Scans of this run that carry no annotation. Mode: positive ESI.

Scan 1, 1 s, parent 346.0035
95.0517: 131 / 97.0039: 85 / 97.0648: 209 / 98.9724: 121 / 99.9431: 124 / 100.9527: 96 /
105.0654: 50 / 112.0260: 152 / 112.1052: 805 / 130.9637: 227 / 168.9567: 152 / 177.7948: 82 /
251.2670: 82 / 258.0388: 312 / 295.8352: 163 / 300.0193: 96 / 302.0173: 1000 / 303.0264: 354 /
304.0259: 78 / 306.2453: 46 / 328.7829: 60 / 346.0050: 177

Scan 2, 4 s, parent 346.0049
58.8929: 97 / 87.9611: 128 / 95.0563: 125 / 97.0713: 424 / 98.0801: 181 / 98.9809: 125 /
99.0863: 156 / 99.9525: 191 / 109.9720: 132 / 111.0879: 229 / 112.0975: 1000 / 115.9653: 108 /
130.9987: 170 / 159.0515: 177 / 186.0519: 80 / 258.0311: 142 / 270.9386: 240 / 276.8921: 156 /
290.0178: 142 / 301.9194: 108 / 302.0221: 882 / 303.0130: 288

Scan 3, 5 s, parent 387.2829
91.0464: 112 / 93.0663: 166 / 97.0629: 946 / 99.0841: 120 / 101.0553: 151 / 105.0621: 93 /
107.0869: 482 / 109.0625: 1000 / 112.8790: 35 / 119.0821: 116 / 133.0978: 139 / 269.8611: 50 /
270.0031: 35 / 271.2043: 486 / 288.1586: 50 / 289.2212: 35 / 295.8476: 81 / 326.3458: 35 /
337.8288: 112 / 347.1111: 201 / 355.0140: 162 / 385.4456: 69

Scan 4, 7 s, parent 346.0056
97.0772: 201 / 99.9473: 147 / 99.9889: 155 / 109.9462: 162 / 111.0638: 133 / 112.0916: 979 /
113.1052: 155 / 114.0711: 173 / 114.9364: 144 / 116.9827: 158 / 145.9839: 266 / 156.0946: 126 /
158.0037: 115 / 258.0200: 263 / 259.0196: 104 / 292.1056: 76 / 302.0181: 1000 / 302.1488: 94 /
303.0471: 255 / 303.2398: 68 / 329.2024: 101 / 346.0063: 205

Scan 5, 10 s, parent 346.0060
96.9560: 107 / 97.0717: 985 / 99.0871: 375 / 108.0628: 166 / 112.0960: 1000 / 112.9676: 49 /
113.0169: 73 / 113.0912: 122 / 114.9295: 375 / 116.9436: 268 / 198.0021: 215 / 258.1010: 112 /
283.2579: 219 / 301.8464: 63 / 302.0171: 912 / 302.1767: 146 / 302.8788: 59 / 303.0328: 190 /
304.0289: 166 / 325.6717: 68 / 346.0057: 483

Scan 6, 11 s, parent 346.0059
97.0710: 281 / 99.9967: 42 / 112.0973: 375 / 115.9779: 128 / 133.9933: 49 / 134.9682: 91 /
136.0606: 99 / 185.1514: 99 / 258.0283: 432 / 259.0210: 68 / 301.7410: 52 / 302.0157: 1000 /
303.0270: 169 / 307.0155: 68 / 318.9232: 44 / 322.8480: 78 / 326.0576: 76

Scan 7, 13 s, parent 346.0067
84.9528: 100 / 97.0672: 191 / 98.0841: 77 / 100.9728: 62 / 111.0880: 75 / 112.0936: 386 /
112.9910: 73 / 117.0010: 44 / 117.9592: 83 / 132.9848: 129 / 133.9907: 71 / 145.9843: 73 /
172.0361: 89 / 258.0247: 71 / 261.0190: 75 / 287.1878: 71 / 301.0136: 60 / 301.8402: 42 /
302.0233: 1000 / 303.0180: 60 / 330.3206: 91 / 344.0036: 62

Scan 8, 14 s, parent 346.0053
97.0727: 219 / 111.0915: 72 / 112.0969: 386 / 113.9367: 143 / 114.0833: 46 / 114.8816: 37 /
114.9610: 83 / 121.0523: 104 / 126.9705: 85 / 140.9828: 53 / 143.9747: 74 / 171.9792: 118 /
251.0889: 30 / 258.0337: 236 / 258.3041: 23 / 284.0282: 83 / 302.0205: 1000 / 302.1967: 44 /
302.8751: 28 / 303.0251: 88 / 304.0194: 83 / 328.1443: 85

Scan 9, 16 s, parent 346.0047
97.0715: 328 / 97.9614: 108 / 98.0817: 139 / 99.0863: 238 / 104.0605: 149 / 111.1112: 127 /
112.0999: 399 / 113.9613: 146 / 114.9753: 127 / 127.9696: 173 / 128.9413: 127 / 130.0162: 133 /
131.9763: 130 / 132.9717: 152 / 136.0672: 146 / 143.9834: 149 / 144.9635: 164 / 156.0085: 99 /
258.0297: 226 / 302.0106: 1000 / 303.0938: 111 / 304.0137: 217

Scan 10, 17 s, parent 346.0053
97.0704: 1000 / 99.1024: 116 / 101.9625: 134 / 111.0756: 125 / 111.9064: 37 / 112.1066: 256 /
113.1042: 261 / 113.9639: 48 / 126.9828: 91 / 130.9544: 128 / 258.0233: 213 / 259.0149: 34 /
277.2059: 105 / 300.0156: 71 / 301.8579: 43 / 302.0191: 725 / 302.7250: 37 / 303.1502: 60 /
303.3681: 37 / 310.7855: 48 / 313.2035: 77 / 330.3470: 170

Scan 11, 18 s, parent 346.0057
98.0816: 129 / 101.9582: 99 / 112.0989: 1000 / 114.9638: 158 / 116.9807: 119 / 126.1076: 112 /
127.9760: 162 / 133.9813: 92 / 157.9722: 122 / 257.8032: 53 / 258.0313: 386 / 260.0085: 162 /
268.9816: 132 / 300.0317: 168 / 301.8330: 56 / 302.0192: 772 / 302.1886: 43 / 303.0218: 346 /
303.3518: 43 / 311.1446: 99 / 327.3492: 132 / 343.9987: 96

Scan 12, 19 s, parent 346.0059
89.9403: 100 / 95.0514: 95 / 97.0610: 140 / 100.0903: 31 / 102.9417: 95 / 109.0687: 97 /
110.9698: 100 / 111.0904: 93 / 112.0960: 1000 / 116.9814: 78 / 127.9841: 86 / 136.0691: 93 /
157.1621: 50 / 185.0073: 71 / 257.2467: 107 / 258.0222: 145 / 282.9931: 88 / 286.1148: 45 /
295.8882: 78 / 300.9903: 76 / 302.0184: 900 / 303.0233: 242

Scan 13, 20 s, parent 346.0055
99.0877: 163 / 111.0933: 329 / 112.0992: 1000 / 113.0968: 163 / 114.9652: 126 / 115.9745: 150 /
116.9642: 171 / 132.0022: 211 / 142.9406: 77 / 154.0140: 118 / 157.1291: 57 / 258.0341: 585 /
300.0390: 191 / 300.8335: 134 / 302.0194: 858 / 302.1191: 150 / 303.0125: 171 / 303.1101: 130 /
304.0287: 138 / 305.1436: 61 / 323.8134: 146 / 346.0105: 264

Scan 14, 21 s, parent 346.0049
58.9268: 25 / 95.0662: 92 / 96.8803: 49 / 97.0698: 366 / 98.0817: 98 / 98.9642: 151 /
99.0868: 37 / 101.9572: 111 / 111.0857: 323 / 112.0963: 1000 / 116.9431: 114 / 139.0056: 132 /
258.0244: 160 / 301.0178: 126 / 301.7085: 83 / 301.8438: 58 / 302.0281: 729 / 302.2898: 31 /
303.0334: 265 / 306.1098: 89

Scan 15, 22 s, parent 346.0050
97.0670: 178 / 99.0932: 76 / 111.1059: 183 / 112.0971: 435 / 113.9494: 21 / 114.1109: 26 /
116.9863: 95 / 121.0600: 95 / 133.9843: 83 / 142.0078: 45 / 157.0278: 104 / 163.0674: 43 /
258.0194: 209 / 266.9052: 83 / 291.0718: 83 / 302.0207: 1000 / 302.8621: 21 / 303.0300: 133 /
325.8627: 83 / 346.0068: 114

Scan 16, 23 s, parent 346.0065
97.0709: 268 / 99.0881: 124 / 100.9622: 56 / 109.0772: 95 / 111.0834: 112 / 112.0998: 574 /
114.9336: 83 / 129.9915: 92 / 131.0019: 80 / 131.9660: 105 / 143.0839: 97 / 172.0562: 85 /
173.0224: 63 / 250.8909: 44 / 258.0255: 144 / 264.9521: 46 / 275.0887: 78 / 286.1707: 54 /
302.0167: 1000 / 302.2104: 41 / 302.6912: 58 / 303.0056: 83

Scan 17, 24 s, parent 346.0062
97.0721: 185 / 99.0924: 223 / 99.9458: 210 / 110.0818: 227 / 111.0820: 296 / 112.1064: 313 /
113.0792: 137 / 114.9638: 159 / 116.9804: 240 / 121.9696: 112 / 125.9776: 236 / 127.9691: 185 /
128.9512: 167 / 130.9677: 159 / 185.9142: 146 / 258.0234: 468 / 259.0127: 124 / 272.8673: 159 /
274.1533: 167 / 301.8406: 150 / 302.0240: 1000 / 303.0221: 142

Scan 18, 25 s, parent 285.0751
99.0057: 131 / 104.0448: 182 / 105.1338: 82 / 125.0092: 131 / 126.0201: 127 / 129.0134: 151 /
169.9009: 55 / 193.0879: 148 / 257.0821: 89 / 268.8933: 155 / 285.0746: 1000

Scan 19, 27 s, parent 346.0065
97.0726: 435 / 98.9527: 62 / 99.0996: 125 / 99.9413: 81 / 111.0924: 194 / 112.0984: 333 /
112.9827: 56 / 113.9663: 130 / 114.9327: 62 / 115.9753: 81 / 125.9782: 83 / 148.9654: 100 /
171.0097: 44 / 258.0189: 157 / 259.0321: 111 / 259.3040: 44 / 302.0226: 1000 / 303.0122: 116 /
303.0893: 86 / 304.0474: 104 / 337.9309: 127 / 346.0103: 65

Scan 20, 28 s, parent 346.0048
97.0709: 199 / 98.0774: 319 / 99.0861: 602 / 100.0835: 157 / 100.9475: 204 / 101.9717: 107 /
111.0912: 504 / 112.0995: 542 / 115.0006: 134 / 127.9873: 176 / 134.0092: 222 / 139.9997: 125 /
145.9828: 375 / 205.7604: 116 / 233.0119: 194 / 258.0648: 107 / 259.9946: 102 / 302.0207: 1000 /
302.2722: 65 / 303.0643: 199 / 304.9921: 102 / 316.8818: 171

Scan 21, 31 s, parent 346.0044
95.0569: 89 / 98.9739: 111 / 99.0844: 81 / 100.9549: 121 / 101.9706: 97 / 111.0929: 129 /
112.0960: 1000 / 117.9037: 40 / 140.9418: 129 / 171.1472: 111 / 234.0355: 92 / 243.0160: 89 /
258.0172: 94 / 266.9825: 143 / 284.0026: 94 / 285.0419: 84 / 293.9228: 100 / 302.0185: 973 /
303.0224: 137 / 303.1194: 73

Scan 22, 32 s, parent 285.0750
117.0589: 1000 / 125.0845: 247 / 234.2907: 323 / 257.0665: 441

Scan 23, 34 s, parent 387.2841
97.0580: 374 / 98.0642: 354 / 105.0605: 197 / 109.0602: 1000 / 119.0770: 497 / 163.9622: 225 /
271.1971: 361 / 272.2595: 252 / 286.9922: 191 / 289.2068: 435 / 290.9242: 245 / 304.0211: 136 /
317.1546: 197 / 337.0219: 537 / 339.0096: 95 / 379.8788: 299

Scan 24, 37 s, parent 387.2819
97.0585: 134 / 101.0506: 99 / 105.0766: 104 / 109.0828: 226 / 111.0590: 144 / 119.0807: 198 /
121.0302: 134 / 123.0781: 62 / 129.0777: 112 / 147.0602: 102 / 175.1433: 72 / 215.1292: 89 /
270.2405: 104 / 271.2014: 179 / 272.1915: 94 / 289.2059: 154 / 302.0105: 89 / 324.0028: 176 /
331.0391: 69 / 339.1178: 94 / 385.3366: 67 / 387.2864: 1000

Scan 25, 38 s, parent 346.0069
95.0525: 151 / 96.0567: 118 / 97.0653: 515 / 97.9596: 121 / 98.0679: 162 / 99.9515: 59 /
111.0869: 257 / 112.0946: 919 / 117.9459: 180 / 128.9504: 188 / 256.0299: 92 / 258.0184: 463 /
259.8794: 74 / 260.0320: 129 / 287.2352: 140 / 301.9131: 147 / 302.0244: 1000 / 303.0046: 66 /
303.3687: 44 / 303.8771: 62 / 304.0152: 195 / 333.0685: 62

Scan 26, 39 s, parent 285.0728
99.0314: 1000 / 127.9413: 926 / 241.8856: 415

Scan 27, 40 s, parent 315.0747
254.8014: 36 / 254.9714: 212 / 261.0721: 149 / 263.2354: 81 / 268.8792: 180 / 296.9575: 59 /
313.2470: 50 / 315.0714: 1000

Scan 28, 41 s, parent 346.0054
76.0321: 62 / 83.9737: 42 / 95.0546: 95 / 97.0727: 211 / 98.0771: 75 / 98.9816: 127 /
100.9508: 137 / 111.1209: 90 / 112.1004: 629 / 113.0975: 164 / 114.9271: 82 / 131.0002: 72 /
133.9914: 95 / 258.0222: 202 / 281.0930: 95 / 299.0542: 70 / 302.0161: 1000 / 303.0297: 67 /
303.9610: 42 / 307.2542: 40 / 338.0874: 97 / 346.0062: 122

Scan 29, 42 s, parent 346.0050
97.0699: 262 / 97.9645: 107 / 99.0870: 134 / 99.9795: 158 / 102.9709: 101 / 110.9771: 83 /
111.0946: 190 / 112.0984: 997 / 117.0144: 104 / 118.0021: 113 / 121.0570: 119 / 131.9651: 137 /
145.9796: 83 / 172.0301: 86 / 256.7575: 54 / 258.0204: 265 / 261.0051: 101 / 285.2101: 143 /
299.2597: 74 / 302.0223: 1000 / 302.2985: 65 / 303.0185: 125

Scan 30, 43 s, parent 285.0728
89.0340: 106 / 115.0061: 48 / 118.0696: 163 / 285.0750: 1000

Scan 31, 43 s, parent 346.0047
97.0662: 112 / 100.9743: 64 / 110.0559: 83 / 111.0831: 68 / 112.0962: 395 / 113.1043: 186 /
115.9744: 70 / 116.9556: 46 / 134.9631: 81 / 145.9909: 77 / 156.0965: 83 / 212.0133: 81 /
228.9485: 66 / 258.0310: 132 / 259.0331: 44 / 283.8807: 88 / 284.0135: 81 / 288.0475: 70 /
289.0330: 66 / 302.0223: 1000 / 302.9025: 42 / 303.0096: 86

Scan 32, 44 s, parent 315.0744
112.1047: 87 / 261.2021: 315 / 315.0749: 1000

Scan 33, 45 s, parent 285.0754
117.0477: 85 / 197.9558: 90 / 257.0762: 131 / 268.0133: 58 / 285.0795: 1000

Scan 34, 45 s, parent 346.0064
95.0553: 121 / 97.0696: 305 / 97.9698: 89 / 99.9435: 113 / 111.0907: 94 / 112.0962: 404 /
113.0987: 154 / 116.9345: 65 / 116.9951: 76 / 132.9736: 129 / 133.9871: 62 / 155.9935: 156 /
158.0307: 97 / 172.0220: 67 / 258.0175: 261 / 259.0298: 221 / 266.9518: 62 / 302.0197: 1000 /
303.0172: 191 / 304.0154: 113 / 321.9491: 89 / 346.0081: 178

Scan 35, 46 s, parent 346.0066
98.0838: 121 / 99.0827: 104 / 112.1037: 521 / 113.9585: 80 / 114.9316: 157 / 125.9524: 145 /
127.9835: 118 / 143.9722: 166 / 145.9797: 121 / 171.0155: 127 / 253.7781: 33 / 258.0317: 169 /
259.0382: 160 / 264.7847: 30 / 300.0116: 157 / 300.9902: 98 / 301.7587: 27 / 302.0190: 1000 /
302.7805: 35 / 303.0229: 222 / 304.0323: 89 / 342.9145: 109

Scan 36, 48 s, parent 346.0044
86.0500: 113 / 97.0707: 374 / 98.0739: 217 / 99.0875: 135 / 101.9669: 63 / 102.9381: 82 /
111.1013: 225 / 112.1096: 261 / 113.0984: 85 / 113.9794: 143 / 114.9298: 140 / 117.0124: 129 /
144.9995: 74 / 150.9588: 77 / 183.9839: 154 / 243.0240: 140 / 258.0353: 118 / 302.0124: 1000 /
302.3652: 60 / 303.0108: 302 / 304.0105: 113 / 346.0044: 220

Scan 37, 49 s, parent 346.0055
93.0661: 181 / 97.0136: 168 / 97.0736: 453 / 99.0881: 121 / 101.9542: 65 / 111.1002: 134 /
112.1027: 686 / 114.9709: 159 / 116.9457: 159 / 132.9749: 69 / 142.9915: 103 / 149.9829: 177 /
246.0467: 129 / 258.0309: 616 / 258.2510: 216 / 260.0098: 185 / 302.0242: 1000 / 303.0312: 405 /
307.0175: 56 / 313.2747: 168 / 318.3563: 86 / 346.0067: 211

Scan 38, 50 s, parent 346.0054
97.0733: 176 / 99.9772: 85 / 111.0307: 41 / 111.1009: 58 / 112.0961: 363 / 130.9947: 93 /
204.0100: 88 / 206.0086: 77 / 243.0013: 82 / 258.0259: 157 / 259.0311: 110 / 300.0167: 250 /
300.3562: 30 / 301.8627: 88 / 302.0181: 1000 / 303.0143: 214 / 309.2014: 22 / 319.3964: 52 /
327.1089: 74 / 332.9122: 115

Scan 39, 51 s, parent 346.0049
94.0856: 128 / 96.0610: 226 / 97.0690: 207 / 97.9628: 250 / 101.9358: 226 / 111.0887: 665 /
112.1048: 701 / 113.0972: 360 / 127.9699: 201 / 161.0106: 122 / 258.0295: 323 / 260.0269: 195 /
276.0296: 146 / 288.0417: 299 / 299.9146: 293 / 301.0152: 201 / 301.8574: 134 / 302.0215: 1000 /
303.0117: 518 / 318.9274: 244 / 325.9014: 177 / 327.2027: 238

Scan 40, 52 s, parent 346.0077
97.0204: 88 / 97.0750: 210 / 97.9622: 217 / 111.0881: 331 / 112.0993: 1000 / 117.9577: 143 /
125.9479: 143 / 128.9781: 114 / 129.9691: 136 / 142.9967: 165 / 144.9829: 177 / 171.0189: 162 /
176.9657: 162 / 232.0355: 188 / 242.9939: 99 / 258.0251: 562 / 260.0817: 59 / 301.0348: 99 /
302.0257: 746 / 303.0251: 467 / 303.1378: 77 / 320.0100: 66

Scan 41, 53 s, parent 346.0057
96.9541: 138 / 97.0739: 866 / 98.0741: 307 / 99.0873: 307 / 109.0960: 146 / 110.0830: 165 /
111.0908: 358 / 112.1012: 480 / 113.1014: 224 / 116.9467: 126 / 132.0029: 161 / 143.9799: 146 /
145.9915: 130 / 258.0232: 295 / 261.8529: 146 / 263.0204: 157 / 302.0259: 1000 / 303.0104: 185 /
314.3896: 228 / 324.1588: 154 / 328.8465: 161 / 346.0075: 173

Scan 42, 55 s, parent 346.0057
97.0705: 121 / 98.0789: 107 / 99.0833: 179 / 100.9584: 88 / 111.1050: 134 / 112.0963: 531 /
114.0062: 114 / 128.0014: 130 / 128.9796: 78 / 134.9892: 163 / 165.0305: 163 / 170.9860: 173 /
171.9904: 121 / 218.1180: 68 / 258.0234: 114 / 261.0332: 101 / 262.8668: 78 / 285.0037: 107 /
300.0129: 121 / 302.0175: 1000 / 303.0275: 264 / 305.0435: 121

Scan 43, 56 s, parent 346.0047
95.0547: 146 / 97.0653: 146 / 98.0801: 93 / 98.8588: 37 / 99.9391: 100 / 111.0897: 162 /
112.0917: 444 / 131.9792: 118 / 133.9833: 127 / 143.9837: 81 / 258.0236: 176 / 262.0875: 42 /
283.8490: 74 / 302.0190: 1000 / 303.0152: 100 / 305.0341: 74 / 346.0077: 153

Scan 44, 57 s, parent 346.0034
97.0737: 142 / 98.0733: 129 / 110.0589: 123 / 111.0886: 126 / 112.1149: 471 / 114.9304: 187 /
116.9862: 126 / 119.0033: 123 / 130.9585: 126 / 131.9953: 100 / 145.9909: 135 / 146.9662: 97 /
154.0148: 126 / 258.0241: 329 / 260.0252: 94 / 264.9419: 132 / 302.0193: 1000 / 303.0213: 158 /
307.2160: 110 / 319.3594: 123 / 327.1239: 129 / 346.0080: 252

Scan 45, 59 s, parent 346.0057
96.9519: 76 / 97.0686: 294 / 98.0793: 116 / 98.9707: 102 / 99.0884: 270 / 99.9402: 83 /
107.9611: 145 / 112.0976: 163 / 126.9865: 114 / 127.9636: 57 / 133.9742: 97 / 140.9573: 111 /
142.9860: 69 / 148.9739: 81 / 217.1810: 71 / 258.0374: 377 / 268.9931: 152 / 289.2477: 76 /
302.0167: 1000 / 302.7012: 69 / 302.8645: 64 / 303.0762: 109

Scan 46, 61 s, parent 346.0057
97.0685: 405 / 98.0870: 101 / 101.9554: 117 / 105.0295: 120 / 111.0892: 310 / 112.0959: 763 /
116.9870: 127 / 119.9691: 155 / 129.0048: 92 / 130.0001: 127 / 143.9907: 177 / 212.0121: 47 /
258.0302: 361 / 260.1848: 22 / 283.2395: 108 / 302.0185: 1000 / 303.0157: 158 / 309.7567: 51 /
315.7420: 41

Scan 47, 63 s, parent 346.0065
82.9588: 141 / 109.0754: 198 / 111.0957: 429 / 112.0991: 1000 / 112.9170: 73 / 113.1050: 254 /
118.9577: 181 / 130.9582: 220 / 145.9874: 153 / 155.9952: 232 / 171.0206: 243 / 258.0410: 186 /
302.0278: 525 / 303.0179: 305 / 305.0193: 243

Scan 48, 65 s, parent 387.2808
97.0629: 203 / 109.0663: 318 / 132.9408: 109 / 205.9808: 64 / 271.1922: 33 / 272.2023: 148 /
272.7310: 53 / 274.1433: 36 / 299.2518: 100 / 312.9384: 39 / 313.0758: 70 / 313.2000: 42 /
315.1124: 45 / 326.2967: 81 / 329.1565: 53 / 329.9402: 47 / 340.9941: 111 / 345.9901: 103 /
369.3027: 114 / 385.2544: 47 / 385.3818: 25 / 387.2841: 1000

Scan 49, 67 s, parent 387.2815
97.0575: 390 / 109.0676: 415 / 110.0742: 190 / 268.9793: 190 / 271.1888: 97 / 272.9299: 164 /
280.9585: 164 / 286.9746: 195 / 289.2048: 292 / 290.9920: 267 / 294.9672: 292 / 296.0999: 92 /
297.0140: 246 / 299.1635: 133 / 301.9132: 261 / 308.9710: 128 / 310.0030: 190 / 318.9200: 108 /
329.1911: 364 / 356.9952: 179 / 375.1901: 179 / 387.2823: 1000

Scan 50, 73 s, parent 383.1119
112.8926: 1000 / 122.9512: 297 / 203.0469: 441 / 274.8769: 152 / 276.8392: 365 / 279.9617: 186 /
280.8945: 262 / 287.0586: 317 / 287.9399: 124 / 300.8444: 262 / 323.0035: 276 / 324.0282: 200 /
325.8961: 276 / 327.0786: 283 / 342.3847: 41

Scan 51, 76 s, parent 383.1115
100.9839: 136 / 112.8906: 1000 / 113.0321: 36 / 168.8019: 41 / 203.0634: 339 / 204.2609: 41 /
221.0686: 91 / 244.0621: 199 / 254.9461: 181 / 265.9785: 235 / 267.3235: 45 / 268.8674: 167 /
280.1064: 253 / 288.7726: 59 / 290.3367: 50 / 308.9779: 122 / 316.9299: 199

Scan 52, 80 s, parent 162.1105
85.0091: 124 / 98.9949: 163 / 102.0895: 1000 / 103.0356: 469 / 133.0110: 172

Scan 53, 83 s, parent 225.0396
96.9183: 220 / 104.9255: 46 / 104.9855: 1000 / 105.9965: 231 / 111.0676: 156 / 113.0234: 75 /
114.0621: 324

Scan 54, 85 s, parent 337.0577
98.9135: 16 / 98.9599: 15 / 105.0068: 12 / 111.0418: 15 / 112.9129: 17 / 135.0052: 16 /
189.9963: 14 / 275.0500: 17 / 276.0844: 19 / 277.0023: 14 / 279.0591: 119 / 279.7236: 10 /
291.0440: 18 / 294.0737: 17 / 303.0400: 12 / 312.0983: 10 / 315.0535: 10 / 317.1557: 22 /
318.0682: 8 / 333.7311: 18 / 335.0827: 17 / 337.0596: 1000

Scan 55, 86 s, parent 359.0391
95.0163: 16 / 103.9970: 23 / 199.9875: 41 / 257.0489: 19 / 269.0522: 157 / 287.0590: 27 /
297.0643: 26 / 298.9619: 38 / 300.9377: 23 / 301.1083: 47 / 302.0733: 24 / 313.3534: 12 /
315.0661: 75 / 316.1593: 46 / 318.9894: 36 / 357.2110: 30 / 357.3479: 27 / 359.0398: 1000

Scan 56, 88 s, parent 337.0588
98.0760: 8 / 98.9117: 12 / 103.9911: 5 / 124.0315: 7 / 131.9957: 23 / 138.0444: 10 /
166.1256: 7 / 254.9621: 10 / 261.0352: 7 / 277.0149: 5 / 278.0945: 8 / 279.0527: 112 /
293.0579: 16 / 301.0590: 7 / 311.0371: 8 / 319.0598: 6 / 335.3310: 10 / 337.0624: 1000

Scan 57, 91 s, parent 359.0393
64.0612: 144 / 88.9517: 167 / 97.0215: 198 / 126.0277: 167 / 131.9977: 185 / 136.0698: 144 /
239.1398: 68 / 255.0323: 212 / 258.0435: 95 / 269.0444: 1000 / 269.1446: 216 / 278.8392: 27 /
281.9080: 72 / 287.1203: 167 / 298.9513: 162 / 301.0376: 513 / 314.0432: 126 / 315.0477: 428 /
316.0741: 95 / 357.2484: 176

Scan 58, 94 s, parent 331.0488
98.9685: 151 / 115.9728: 49 / 150.1022: 187 / 255.7703: 49 / 265.9251: 49 / 267.0575: 183 /
269.0431: 134 / 271.0274: 74 / 272.1507: 123 / 273.0408: 187 / 287.0552: 405 / 288.0486: 67 /
305.1036: 32 / 315.9828: 28 / 331.0510: 1000

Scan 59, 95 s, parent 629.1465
279.0574: 48 / 315.0829: 109 / 337.0609: 1000 / 338.0661: 129 / 339.0666: 27 / 629.1433: 46

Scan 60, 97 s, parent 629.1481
279.0568: 65 / 315.0782: 144 / 316.0792: 26 / 337.0610: 1000 / 338.0641: 125

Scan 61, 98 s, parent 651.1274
269.0453: 93 / 287.0558: 36 / 301.0401: 32 / 315.0800: 1000 / 316.0840: 137 / 317.0742: 25 /
337.0630: 57 / 353.0411: 21 / 359.0413: 606 / 360.0380: 80 / 375.0087: 21 / 403.0013: 32 /
471.0498: 23 / 472.9918: 23 / 651.1286: 206

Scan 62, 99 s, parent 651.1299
265.9855: 21 / 269.0396: 83 / 301.0451: 29 / 315.0783: 1000 / 316.0853: 109 / 337.0505: 39 /
359.0401: 488 / 360.0452: 79 / 367.9795: 22 / 511.8449: 24 / 651.1345: 197

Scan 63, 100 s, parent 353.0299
83.9371: 13 / 99.0536: 38 / 110.1358: 27 / 116.9420: 31 / 262.1156: 65 / 263.0471: 44 /
293.0026: 46 / 293.8306: 11 / 295.0158: 119 / 296.0233: 6 / 296.6904: 8 / 308.0482: 58 /
308.1271: 30 / 308.8056: 19 / 314.8360: 14 / 322.2282: 34 / 329.3087: 10 / 351.0350: 47 /
351.2411: 44 / 353.0309: 1000

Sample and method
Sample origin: Homo sapiens
MS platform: micrOTOF-Q II
Study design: Metabolomics and lipidomics of cells infected with SARS-CoV-2 to find biomarkers of the inflammatory condition.
Sample: method: HPLC-MS, micrOTOF-Q II
Data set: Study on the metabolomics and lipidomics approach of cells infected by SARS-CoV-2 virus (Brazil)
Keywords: mass spectrometry, metabolomics, lipidomics, SARS-CoV-2
